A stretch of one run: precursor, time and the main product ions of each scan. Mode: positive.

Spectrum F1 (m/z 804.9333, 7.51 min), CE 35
#1 120.080 3
#2 129.102 5
#3 178.285 2
#4 187.108 14
#5 215.103 3
#6 228.098 1
#7 777.922 1
#8 778.175 2
#9 778.427 2
#10 791.933 1
#11 802.437 1
#12 802.563 2
#13 802.684 4
#14 802.812 2
#15 802.938 3
#16 803.061 2
#17 803.310 2
#18 804.937 100

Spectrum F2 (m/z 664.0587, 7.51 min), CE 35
#1 120.080 3
#2 129.101 3
#3 187.106 2
#4 639.353 1
#5 653.648 2
#6 653.748 4
#7 653.849 5
#8 653.950 6
#9 654.050 5
#10 654.151 3
#11 654.251 2
#12 658.048 2
#13 659.452 2
#14 659.552 2
#15 659.651 2
#16 662.052 4
#17 662.152 4
#18 662.251 5
#19 662.354 5
#20 662.454 4
#21 662.554 4
#22 664.053 100

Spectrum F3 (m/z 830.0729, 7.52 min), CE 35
#1 120.080 4
#2 129.102 10
#3 178.286 4
#4 187.107 4
#5 213.086 4
#6 816.818 4
#7 816.941 9
#8 817.065 10
#9 817.190 11
#10 817.316 10
#11 817.440 7
#12 817.565 4
#13 822.563 4
#14 824.318 4
#15 827.319 4
#16 827.445 7
#17 827.572 12
#18 827.697 12
#19 827.820 10
#20 827.943 7
#21 828.069 5
#22 830.068 100

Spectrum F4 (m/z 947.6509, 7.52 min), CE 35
#1 120.080 29
#2 129.102 95
#3 178.293 30
#4 213.086 35
#5 314.134 31
#6 932.929 29
#7 933.218 29
#8 933.502 100
#9 933.645 84
#10 933.788 69
#11 933.932 63
#12 934.073 31
#13 934.216 40
#14 939.781 28
#15 941.648 39
#16 941.933 38
#17 945.363 33
#18 945.507 58
#19 945.649 88
#20 945.793 77
#21 945.935 52
#22 946.077 65

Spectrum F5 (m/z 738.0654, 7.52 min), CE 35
#1 120.080 8
#2 129.102 12
#3 187.107 7
#4 213.086 5
#5 724.503 4
#6 726.171 8
#7 726.282 13
#8 726.393 18
#9 726.504 13
#10 726.615 12
#11 726.727 5
#12 726.837 5
#13 732.732 5
#14 732.839 4
#15 735.507 10
#16 735.620 13
#17 735.731 16
#18 735.844 16
#19 735.951 9
#20 736.064 8
#21 736.175 6
#22 738.062 100

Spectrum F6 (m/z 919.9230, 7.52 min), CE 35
#1 120.080 3
#2 129.102 8
#3 178.293 2
#4 187.108 16
#5 215.102 3
#6 228.098 2
#7 889.055 2
#8 889.197 2
#9 889.486 2
#10 889.629 2
#11 905.068 2
#12 913.211 2
#13 913.642 2
#14 917.070 2
#15 917.212 2
#16 917.354 3
#17 917.498 7
#18 917.641 3
#19 917.784 2
#20 919.927 100

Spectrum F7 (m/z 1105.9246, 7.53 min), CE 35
#1 122.879 2
#2 122.898 2
#3 129.102 6
#4 178.285 3
#5 213.086 2
#6 314.134 2
#7 1069.582 3
#8 1088.081 2
#9 1088.249 3
#10 1088.416 3
#11 1088.585 3
#12 1088.749 3
#13 1088.914 2
#14 1089.082 2
#15 1098.415 4
#16 1102.587 3
#17 1102.921 4
#18 1103.087 7
#19 1103.255 3
#20 1103.421 4
#21 1103.590 3
#22 1105.924 100

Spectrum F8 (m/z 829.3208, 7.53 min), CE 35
#1 120.080 28
#2 129.102 72
#3 178.290 63
#4 187.107 25
#5 199.107 19
#6 213.086 28
#7 802.313 22
#8 816.812 26
#9 816.942 36
#10 817.064 74
#11 817.190 92
#12 817.315 59
#13 817.443 40
#14 817.565 42
#15 822.437 20
#16 824.315 21
#17 824.447 25
#18 827.320 20
#19 827.446 45
#20 827.568 100
#21 827.692 63
#22 827.820 35

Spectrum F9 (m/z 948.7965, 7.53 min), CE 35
#1 120.080 10
#2 129.102 34
#3 171.112 10
#4 178.286 46
#5 187.107 9
#6 213.086 17
#7 314.134 13
#8 919.922 11
#9 933.072 22
#10 933.362 15
#11 933.643 27
#12 933.786 27
#13 933.932 12
#14 934.075 13
#15 934.217 18
#16 941.935 19
#17 942.215 12
#18 945.650 21
#19 945.790 32
#20 945.931 23
#21 946.218 14
#22 948.794 100

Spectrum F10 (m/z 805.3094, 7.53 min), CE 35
#1 120.080 6
#2 129.102 12
#3 149.604 5
#4 149.614 7
#5 149.624 5
#6 187.108 34
#7 215.103 6
#8 228.098 3
#9 777.924 3
#10 778.299 6
#11 797.553 3
#12 802.560 6
#13 802.685 4
#14 802.809 10
#15 802.934 9
#16 803.064 7
#17 803.189 4
#18 805.312 100

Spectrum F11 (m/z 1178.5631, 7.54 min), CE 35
#1 126.055 22
#2 138.055 17
#3 186.076 29
#4 204.086 40
#5 217.082 19
#6 274.092 100
#7 292.103 37
#8 1097.593 29
#9 1098.595 18
#10 1121.542 20
#11 1121.670 18
#12 1121.793 27
#13 1121.921 36
#14 1122.046 33
#15 1122.172 22
#16 1122.295 17
#17 1142.049 18
#18 1142.175 26
#19 1142.303 25
#20 1178.563 46

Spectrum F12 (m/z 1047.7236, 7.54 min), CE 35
#1 126.054 21
#2 138.054 16
#3 144.065 15
#4 161.092 15
#5 186.076 29
#6 204.086 45
#7 217.081 20
#8 274.091 100
#9 275.095 12
#10 292.102 40
#11 997.374 18
#12 997.485 17
#13 997.596 15
#14 1015.380 12
#15 1047.722 17

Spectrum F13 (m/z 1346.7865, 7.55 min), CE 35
#1 126.055 16
#2 138.055 14
#3 186.076 21
#4 204.086 25
#5 274.092 61
#6 292.103 22
#7 1097.593 29
#8 1098.595 15
#9 1281.762 18
#10 1281.907 26
#11 1282.051 20
#12 1282.195 23
#13 1282.338 19
#14 1282.478 15
#15 1304.769 15
#16 1304.911 22
#17 1305.057 36
#18 1305.202 36
#19 1305.342 27
#20 1305.486 28
#21 1305.632 20
#22 1346.784 100

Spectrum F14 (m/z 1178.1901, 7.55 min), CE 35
#1 126.055 20
#2 138.055 15
#3 186.076 27
#4 204.086 37
#5 217.081 17
#6 274.092 100
#7 292.103 38
#8 1097.595 27
#9 1121.544 20
#10 1121.670 32
#11 1121.796 33
#12 1121.921 37
#13 1122.049 36
#14 1122.174 18
#15 1141.927 16
#16 1142.051 29
#17 1142.177 26
#18 1142.304 19
#19 1178.186 20

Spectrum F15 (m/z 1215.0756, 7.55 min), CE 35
#1 126.055 17
#2 167.034 13
#3 186.076 16
#4 204.087 24
#5 274.092 100
#6 292.103 33
#7 1097.594 21
#8 1178.186 14
#9 1178.313 21
#10 1178.438 22
#11 1178.564 29
#12 1178.688 28
#13 1178.815 26
#14 1178.941 14
#15 1179.067 14
#16 1215.077 38

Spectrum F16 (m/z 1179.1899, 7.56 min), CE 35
#1 126.055 22
#2 138.054 15
#3 144.065 17
#4 178.289 38
#5 186.076 28
#6 204.086 38
#7 217.081 17
#8 274.092 100
#9 275.095 14
#10 292.103 35
#11 1097.596 26
#12 1098.597 15
#13 1121.793 26
#14 1121.922 28
#15 1122.051 26
#16 1122.295 18
#17 1122.422 15
#18 1142.306 16
#19 1142.430 14

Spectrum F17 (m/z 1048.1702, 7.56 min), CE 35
#1 126.054 22
#2 138.054 18
#3 144.065 14
#4 161.092 16
#5 167.033 11
#6 178.286 34
#7 186.076 36
#8 189.086 14
#9 204.086 50
#10 217.081 21
#11 274.092 100
#12 275.095 14
#13 292.102 32
#14 997.265 11
#15 997.377 17

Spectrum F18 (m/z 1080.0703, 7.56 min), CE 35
#1 126.055 16
#2 167.034 12
#3 186.076 15
#4 204.087 24
#5 217.082 13
#6 274.092 100
#7 275.095 12
#8 292.103 36
#9 1080.069 23

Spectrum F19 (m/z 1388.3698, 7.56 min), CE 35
#1 121.028 12
#2 126.055 22
#3 138.055 15
#4 144.066 12
#5 167.034 14
#6 186.076 24
#7 204.087 29
#8 217.082 15
#9 274.092 90
#10 292.103 30
#11 1097.595 32
#12 1098.597 18
#13 1305.203 12
#14 1346.353 19
#15 1346.498 28
#16 1346.643 43
#17 1346.786 63
#18 1346.932 47
#19 1347.075 42
#20 1347.220 32
#21 1347.366 14
#22 1388.370 100

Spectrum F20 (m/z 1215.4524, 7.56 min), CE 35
#1 126.055 16
#2 167.033 13
#3 186.076 15
#4 197.044 12
#5 204.086 24
#6 274.091 100
#7 275.095 13
#8 292.102 33
#9 1097.592 19
#10 1098.595 13
#11 1158.182 13
#12 1158.305 14
#13 1158.432 15
#14 1178.436 21
#15 1178.561 23
#16 1178.687 34
#17 1178.813 23
#18 1178.939 16
#19 1179.065 23
#20 1215.452 16

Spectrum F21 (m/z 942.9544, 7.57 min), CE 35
#1 126.054 23
#2 138.054 18
#3 161.092 30
#4 178.286 36
#5 186.076 38
#6 189.087 15
#7 204.086 49
#8 217.081 23
#9 274.091 100
#10 292.102 36
#11 897.634 16
#12 897.735 15
#13 939.821 27

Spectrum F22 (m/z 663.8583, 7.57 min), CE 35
#1 120.080 3
#2 129.102 5
#3 178.285 9
#4 178.295 3
#5 187.107 3
#6 213.086 3
#7 639.498 3
#8 652.353 3
#9 653.753 5
#10 653.854 9
#11 653.954 4
#12 654.054 4
#13 654.155 3
#14 654.355 2
#15 659.653 3
#16 659.753 3
#17 660.857 4
#18 661.356 2
#19 662.055 2
#20 662.156 5
#21 662.252 5
#22 663.858 100

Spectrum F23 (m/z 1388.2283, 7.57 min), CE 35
#1 126.054 21
#2 138.055 15
#3 178.291 18
#4 186.076 22
#5 204.086 26
#6 217.082 16
#7 274.092 91
#8 292.102 31
#9 1097.595 33
#10 1098.597 22
#11 1282.052 15
#12 1305.203 15
#13 1305.351 13
#14 1323.641 17
#15 1346.352 20
#16 1346.497 38
#17 1346.644 64
#18 1346.790 69
#19 1346.932 49
#20 1347.075 50
#21 1347.222 35
#22 1388.225 100

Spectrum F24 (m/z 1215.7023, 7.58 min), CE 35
#1 126.055 18
#2 138.055 11
#3 167.033 11
#4 178.293 12
#5 186.076 19
#6 197.044 10
#7 204.086 23
#8 217.081 16
#9 274.092 100
#10 275.095 13
#11 292.103 33
#12 1097.595 18
#13 1098.597 14
#14 1158.309 12
#15 1178.563 18
#16 1178.689 19
#17 1178.815 19
#18 1178.940 32
#19 1179.068 16
#20 1179.319 10

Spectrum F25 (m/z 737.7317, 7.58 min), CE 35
#1 120.080 2
#2 129.102 4
#3 178.286 5
#4 187.107 2
#5 726.056 3
#6 726.281 3
#7 726.391 4
#8 726.502 7
#9 726.614 3
#10 726.725 3
#11 726.837 2
#12 730.951 2
#13 732.613 2
#14 734.170 3
#15 735.396 3
#16 735.507 4
#17 735.618 3
#18 735.729 3
#19 735.841 4
#20 735.951 5
#21 736.062 4
#22 737.730 100

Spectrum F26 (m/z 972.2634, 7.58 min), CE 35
#1 121.028 8
#2 126.055 13
#3 138.055 8
#4 161.092 12
#5 167.033 10
#6 178.285 28
#7 186.076 11
#8 197.044 8
#9 204.086 26
#10 217.082 13
#11 274.092 100
#12 275.095 11
#13 292.103 33

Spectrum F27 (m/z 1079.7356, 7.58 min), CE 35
#1 126.055 15
#2 149.595 9
#3 149.605 17
#4 149.615 22
#5 149.625 12
#6 167.033 9
#7 186.076 13
#8 204.086 20
#9 217.081 12
#10 274.092 100
#11 292.103 35
#12 1047.503 10
#13 1047.616 13
#14 1079.735 10

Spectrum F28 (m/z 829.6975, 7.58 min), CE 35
#1 120.080 2
#2 129.102 5
#3 178.288 1
#4 187.107 2
#5 213.086 2
#6 816.440 1
#7 816.688 1
#8 816.815 2
#9 816.938 5
#10 817.064 5
#11 817.189 4
#12 817.315 5
#13 822.314 2
#14 822.560 1
#15 822.813 1
#16 824.070 2
#17 824.194 2
#18 827.318 4
#19 827.448 3
#20 827.569 5
#21 827.695 5
#22 829.695 100

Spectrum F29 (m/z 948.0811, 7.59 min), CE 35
#1 129.102 9
#2 178.282 3
#3 178.291 15
#4 213.086 4
#5 314.135 3
#6 916.352 3
#7 926.335 3
#8 933.359 3
#9 933.644 4
#10 933.790 5
#11 934.071 4
#12 939.797 2
#13 941.784 2
#14 942.078 4
#15 945.220 4
#16 945.367 3
#17 945.504 3
#18 945.647 4
#19 945.792 7
#20 945.938 6
#21 946.078 5
#22 948.080 100

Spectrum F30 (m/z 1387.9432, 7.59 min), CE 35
#1 126.054 26
#2 138.054 17
#3 186.076 27
#4 204.086 34
#5 274.092 100
#6 292.102 28
#7 1097.595 45
#8 1098.597 25
#9 1304.771 18
#10 1305.058 19
#11 1305.347 19
#12 1323.493 22
#13 1323.634 18
#14 1323.784 24
#15 1346.210 20
#16 1346.354 39
#17 1346.497 30
#18 1346.643 78
#19 1346.789 89
#20 1346.932 69
#21 1347.081 27
#22 1387.936 44

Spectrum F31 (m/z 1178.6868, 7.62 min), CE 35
#1 126.055 27
#2 138.055 27
#3 144.065 18
#4 186.076 28
#5 204.086 38
#6 274.092 100
#7 292.102 34
#8 1097.596 31
#9 1098.600 16
#10 1121.546 19
#11 1121.672 19
#12 1121.796 22
#13 1121.921 37
#14 1122.047 31
#15 1122.174 31
#16 1122.300 16
#17 1141.928 17
#18 1142.053 14
#19 1142.176 17
#20 1142.304 28
#21 1142.430 21
#22 1178.691 38

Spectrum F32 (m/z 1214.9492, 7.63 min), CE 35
#1 126.055 16
#2 167.033 12
#3 178.287 37
#4 186.076 14
#5 204.086 23
#6 217.081 11
#7 274.092 100
#8 292.103 34
#9 1097.595 14
#10 1098.601 11
#11 1122.048 11
#12 1122.171 12
#13 1158.061 12
#14 1158.681 19
#15 1178.312 12
#16 1178.439 17
#17 1178.564 32
#18 1178.689 34
#19 1178.816 27
#20 1178.941 19
#21 1179.068 15
#22 1214.951 62

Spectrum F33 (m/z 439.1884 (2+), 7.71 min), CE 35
#1 85.028 4
#2 113.023 3
#3 127.035 31
#4 175.584 6
#5 188.592 8
#6 194.592 5
#7 273.619 9
#8 274.120 3
#9 308.135 45
#10 308.637 15
#11 314.135 4
#12 338.160 3
#13 342.166 55
#14 342.668 24
#15 344.145 3
#16 351.172 100
#17 351.673 42
#18 392.207 5
#19 439.188 10
#20 460.270 3
#21 546.230 7
#22 614.292 3

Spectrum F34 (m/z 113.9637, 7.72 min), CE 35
#1 40.987 8
#2 41.038 4
#3 42.034 13
#4 43.018 3
#5 44.013 3
#6 44.049 5
#7 58.998 6
#8 62.024 13
#9 68.049 3
#10 71.029 100
#11 72.937 3
#12 80.034 16
#13 82.013 9
#14 100.024 4

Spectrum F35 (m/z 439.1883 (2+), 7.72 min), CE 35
#1 85.028 5
#2 127.035 39
#3 175.584 8
#4 188.592 10
#5 194.592 6
#6 273.619 10
#7 274.120 5
#8 308.135 50
#9 308.637 23
#10 309.138 4
#11 314.135 5
#12 338.161 4
#13 342.167 60
#14 342.668 36
#15 343.169 8
#16 344.145 4
#17 351.172 100
#18 351.673 66
#19 352.174 14
#20 392.208 7
#21 439.188 9
#22 546.230 8

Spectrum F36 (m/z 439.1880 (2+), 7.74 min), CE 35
#1 85.028 4
#2 113.023 3
#3 127.035 28
#4 128.038 6
#5 188.592 4
#6 189.093 4
#7 194.591 4
#8 274.120 6
#9 308.135 12
#10 308.637 39
#11 309.138 13
#12 314.636 5
#13 342.166 12
#14 342.668 63
#15 343.169 17
#16 343.671 4
#17 351.171 19
#18 351.673 100
#19 352.174 28
#20 352.675 4
#21 393.211 4
#22 547.233 7

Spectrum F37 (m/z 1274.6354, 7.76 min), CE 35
#1 119.081 3
#2 129.102 9
#3 136.075 3
#4 141.577 3
#5 141.593 3
#6 141.609 4
#7 141.624 4
#8 141.640 3
#9 226.119 5
#10 230.114 13
#11 354.177 3
#12 358.172 7
#13 462.220 6
#14 469.204 3
#15 575.304 5
#16 761.405 5
#17 874.487 4
#18 1272.062 3
#19 1272.203 4
#20 1272.347 3
#21 1272.494 3
#22 1274.637 100

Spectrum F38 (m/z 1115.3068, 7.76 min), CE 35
#1 120.080 16
#2 129.102 21
#3 148.060 25
#4 230.113 21
#5 358.172 17
#6 462.219 34
#7 575.303 22
#8 761.403 30
#9 874.486 32
#10 1096.673 19
#11 1096.799 22
#12 1096.924 19
#13 1097.049 15
#14 1097.175 15
#15 1097.302 14
#16 1115.305 100

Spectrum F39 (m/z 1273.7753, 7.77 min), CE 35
#1 129.102 68
#2 141.577 43
#3 141.593 59
#4 141.609 57
#5 141.624 45
#6 178.284 43
#7 226.119 45
#8 230.114 100
#9 354.177 33
#10 358.172 70
#11 462.220 68
#12 469.205 27
#13 575.305 45
#14 761.405 55
#15 874.489 39
#16 1253.492 29
#17 1268.067 35
#18 1268.215 31
#19 1271.919 31
#20 1272.061 32
#21 1272.204 45
#22 1273.781 37

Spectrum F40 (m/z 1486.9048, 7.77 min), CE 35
#1 119.081 4
#2 129.102 8
#3 165.154 4
#4 165.173 5
#5 165.191 6
#6 165.210 5
#7 165.228 4
#8 178.290 4
#9 226.119 7
#10 230.114 14
#11 354.178 5
#12 358.173 7
#13 462.220 6
#14 469.205 6
#15 575.305 4
#16 598.248 3
#17 729.290 4
#18 761.406 5
#19 874.488 3
#20 1483.908 4
#21 1484.241 4
#22 1486.913 100

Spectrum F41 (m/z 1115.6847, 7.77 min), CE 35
#1 120.080 30
#2 129.102 42
#3 148.060 43
#4 230.113 35
#5 358.171 33
#6 462.219 55
#7 575.303 43
#8 761.402 53
#9 874.484 52
#10 875.488 28
#11 1096.796 43
#12 1096.924 32
#13 1097.173 28
#14 1097.300 28
#15 1113.302 29
#16 1115.682 100

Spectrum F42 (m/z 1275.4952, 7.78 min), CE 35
#1 119.081 28
#2 120.080 40
#3 129.102 78
#4 136.075 35
#5 141.640 36
#6 141.656 53
#7 141.672 36
#8 149.601 56
#9 149.611 85
#10 149.622 65
#11 226.118 44
#12 230.113 88
#13 354.177 29
#14 358.171 60
#15 462.219 49
#16 575.302 32
#17 761.401 36
#18 1262.458 27
#19 1270.489 33
#20 1272.342 28
#21 1272.494 37
#22 1275.494 100

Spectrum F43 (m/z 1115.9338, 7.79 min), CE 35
#1 120.080 47
#2 129.102 54
#3 148.060 61
#4 178.290 48
#5 230.113 51
#6 358.171 36
#7 462.219 74
#8 575.301 55
#9 761.403 58
#10 874.486 58
#11 875.488 28
#12 1096.918 58
#13 1097.047 53
#14 1112.920 27
#15 1113.051 40
#16 1113.181 38
#17 1115.933 100

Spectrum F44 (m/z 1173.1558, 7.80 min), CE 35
#1 129.102 20
#2 148.060 11
#3 217.082 33
#4 245.077 65
#5 376.117 15
#6 462.219 19
#7 575.303 16
#8 761.403 19
#9 874.486 18
#10 1151.724 12
#11 1151.866 15
#12 1152.003 12
#13 1152.153 14
#14 1152.291 13
#15 1170.441 11
#16 1170.588 10
#17 1173.157 100

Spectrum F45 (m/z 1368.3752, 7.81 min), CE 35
#1 129.102 13
#2 230.113 12
#3 245.077 13
#4 274.092 22
#5 462.220 12
#6 1274.207 15
#7 1274.353 16
#8 1274.495 17
#9 1274.639 11
#10 1274.781 11
#11 1274.927 11
#12 1303.074 14
#13 1303.218 22
#14 1303.362 29
#15 1303.507 30
#16 1303.649 30
#17 1303.793 26
#18 1303.937 18
#19 1304.082 13
#20 1326.513 12
#21 1326.802 15
#22 1368.359 100

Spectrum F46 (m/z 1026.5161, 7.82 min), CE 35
#1 120.080 27
#2 129.102 31
#3 148.060 28
#4 217.082 45
#5 245.077 100
#6 376.117 26
#7 462.220 43
#8 575.304 26
#9 674.373 16
#10 761.405 31
#11 874.488 34
#12 875.492 16
#13 1008.137 21
#14 1008.259 18
#15 1024.018 25
#16 1026.518 94

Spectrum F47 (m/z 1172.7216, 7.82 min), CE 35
#1 129.102 22
#2 178.289 42
#3 217.081 30
#4 245.076 56
#5 376.116 15
#6 462.218 24
#7 575.301 15
#8 761.404 13
#9 762.404 9
#10 874.484 17
#11 1151.863 12
#12 1152.010 10
#13 1170.157 13
#14 1170.445 21
#15 1172.725 100

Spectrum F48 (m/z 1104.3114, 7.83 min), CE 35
#1 120.080 15
#2 129.102 6
#3 130.049 5
#4 136.075 9
#5 147.076 11
#6 178.282 7
#7 178.292 21
#8 248.123 14
#9 270.144 7
#10 398.203 9
#11 416.213 36
#12 417.215 8
#13 702.340 7
#14 1101.812 12
#15 1101.939 11
#16 1102.186 13
#17 1102.308 8
#18 1102.439 11
#19 1102.554 5
#20 1104.312 100

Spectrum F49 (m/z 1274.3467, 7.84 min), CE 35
#1 129.102 9
#2 141.593 4
#3 141.608 4
#4 141.624 4
#5 141.640 3
#6 178.287 15
#7 226.118 5
#8 230.113 10
#9 354.176 4
#10 358.172 6
#11 462.218 6
#12 575.302 4
#13 761.403 5
#14 874.485 4
#15 1094.826 3
#16 1253.348 3
#17 1268.344 5
#18 1269.631 3
#19 1271.773 3
#20 1272.057 4
#21 1272.201 4
#22 1274.346 100

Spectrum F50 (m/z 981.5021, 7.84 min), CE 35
#1 120.080 37
#2 136.075 33
#3 147.076 25
#4 178.284 26
#5 248.124 32
#6 416.213 90
#7 702.341 26
#8 979.501 30
#9 979.611 42
#10 979.724 47
#11 979.834 73
#12 979.946 31
#13 981.500 100

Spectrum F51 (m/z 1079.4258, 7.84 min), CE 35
#1 120.080 30
#2 129.102 16
#3 136.075 27
#4 147.076 26
#5 149.614 19
#6 248.124 33
#7 398.202 15
#8 416.213 74
#9 702.340 20
#10 1076.926 27
#11 1077.047 42
#12 1077.174 41
#13 1077.301 31
#14 1077.432 15
#15 1077.684 18
#16 1079.426 100

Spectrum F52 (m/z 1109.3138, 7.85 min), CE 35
#1 120.080 20
#2 129.102 9
#3 136.075 17
#4 147.076 15
#5 248.124 19
#6 398.203 13
#7 416.214 50
#8 417.216 11
#9 440.214 9
#10 702.341 12
#11 1106.809 17
#12 1106.936 18
#13 1107.065 21
#14 1107.186 15
#15 1107.439 9
#16 1109.314 100

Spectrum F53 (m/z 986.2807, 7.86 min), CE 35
#1 120.080 41
#2 136.075 35
#3 147.076 27
#4 178.292 31
#5 248.124 26
#6 416.214 74
#7 702.341 21
#8 983.834 15
#9 983.946 17
#10 984.054 34
#11 984.166 47
#12 984.280 45
#13 984.392 37
#14 984.503 26
#15 986.281 100

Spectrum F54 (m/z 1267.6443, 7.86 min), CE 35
#1 120.080 4
#2 129.102 4
#3 136.075 4
#4 140.816 2
#5 140.832 3
#6 140.848 4
#7 140.863 3
#8 140.879 2
#9 147.076 4
#10 169.097 2
#11 216.098 2
#12 248.124 7
#13 270.144 3
#14 398.203 3
#15 416.214 19
#16 417.216 4
#17 440.214 4
#18 1265.213 3
#19 1265.351 2
#20 1265.494 4
#21 1265.636 3
#22 1267.643 100

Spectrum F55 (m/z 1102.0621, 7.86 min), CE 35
#1 120.081 23
#2 129.102 12
#3 130.050 11
#4 136.076 21
#5 147.076 22
#6 248.124 27
#7 398.203 14
#8 416.214 64
#9 417.217 13
#10 440.214 13
#11 702.341 16
#12 1099.557 12
#13 1099.683 18
#14 1099.808 20
#15 1099.934 21
#16 1100.059 18
#17 1100.186 17
#18 1100.310 14
#19 1102.060 100

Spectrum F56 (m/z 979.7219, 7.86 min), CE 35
#1 120.081 39
#2 136.076 31
#3 147.076 29
#4 248.124 30
#5 416.214 78
#6 702.342 23
#7 977.496 19
#8 977.607 25
#9 977.719 31
#10 977.831 41
#11 977.944 48
#12 978.056 38
#13 978.166 21
#14 979.721 100

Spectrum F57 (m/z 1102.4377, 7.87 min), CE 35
#1 120.080 32
#2 136.075 26
#3 147.076 29
#4 178.285 21
#5 248.124 34
#6 398.203 17
#7 416.214 80
#8 417.217 18
#9 702.341 23
#10 1099.684 25
#11 1099.809 22
#12 1099.934 47
#13 1100.061 26
#14 1100.185 31
#15 1100.308 20
#16 1102.436 100

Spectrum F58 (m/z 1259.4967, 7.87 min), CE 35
#1 120.081 4
#2 129.102 5
#3 136.076 4
#4 139.911 2
#5 139.927 4
#6 139.943 4
#7 139.959 3
#8 139.975 3
#9 147.076 4
#10 169.097 2
#11 248.124 8
#12 270.145 4
#13 398.204 4
#14 416.214 17
#15 417.217 4
#16 440.214 6
#17 1253.490 2
#18 1257.070 2
#19 1257.203 3
#20 1257.345 2
#21 1257.494 2
#22 1259.494 100

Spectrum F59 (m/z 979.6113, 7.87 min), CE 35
#1 120.080 51
#2 136.075 40
#3 147.076 37
#4 248.124 38
#5 416.214 97
#6 440.213 20
#7 702.341 30
#8 977.496 26
#9 977.608 39
#10 977.719 68
#11 977.832 78
#12 977.943 63
#13 978.054 43
#14 979.607 100

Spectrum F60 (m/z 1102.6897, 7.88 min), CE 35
#1 120.080 36
#2 136.075 33
#3 147.076 35
#4 178.292 34
#5 248.124 36
#6 416.214 100
#7 417.217 21
#8 702.343 26
#9 1099.807 26
#10 1099.934 33
#11 1100.059 34
#12 1100.187 32
#13 1100.308 22
#14 1100.437 23
#15 1102.687 61

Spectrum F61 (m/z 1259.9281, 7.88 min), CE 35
#1 120.080 7
#2 129.102 7
#3 136.075 6
#4 139.927 5
#5 139.942 6
#6 139.958 5
#7 139.974 5
#8 139.990 4
#9 147.076 6
#10 230.113 4
#11 248.124 12
#12 270.145 6
#13 398.203 7
#14 416.214 28
#15 417.217 7
#16 440.214 9
#17 1229.462 4
#18 1256.925 3
#19 1257.067 4
#20 1257.352 6
#21 1257.494 3
#22 1259.927 100

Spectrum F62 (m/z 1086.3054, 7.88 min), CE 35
#1 120.080 27
#2 129.102 13
#3 136.075 21
#4 141.102 11
#5 169.097 16
#6 178.288 10
#7 270.145 11
#8 288.155 65
#9 289.159 9
#10 440.214 13
#11 574.284 13
#12 1083.680 10
#13 1083.805 23
#14 1083.929 35
#15 1084.052 19
#16 1084.182 11
#17 1084.432 15
#18 1086.306 100

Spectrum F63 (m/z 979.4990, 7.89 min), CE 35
#1 120.080 51
#2 136.075 47
#3 147.076 32
#4 178.285 34
#5 248.123 43
#6 398.203 22
#7 416.214 100
#8 702.341 35
#9 963.496 20
#10 975.945 20
#11 977.608 50
#12 977.720 53
#13 977.831 61
#14 977.944 54
#15 979.497 50

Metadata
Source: Homo sapiens
Instrument: Thermo Orbitrap Fusion Lumos Tribrid
Method: reversed-phase positive
Clinical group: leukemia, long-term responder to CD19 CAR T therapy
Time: day 28 after CAR T infusion
Material: bone marrow serum
Treatment: CD19 CAR T cell therapy
Sample: sample source: Bone marrow serum
Title: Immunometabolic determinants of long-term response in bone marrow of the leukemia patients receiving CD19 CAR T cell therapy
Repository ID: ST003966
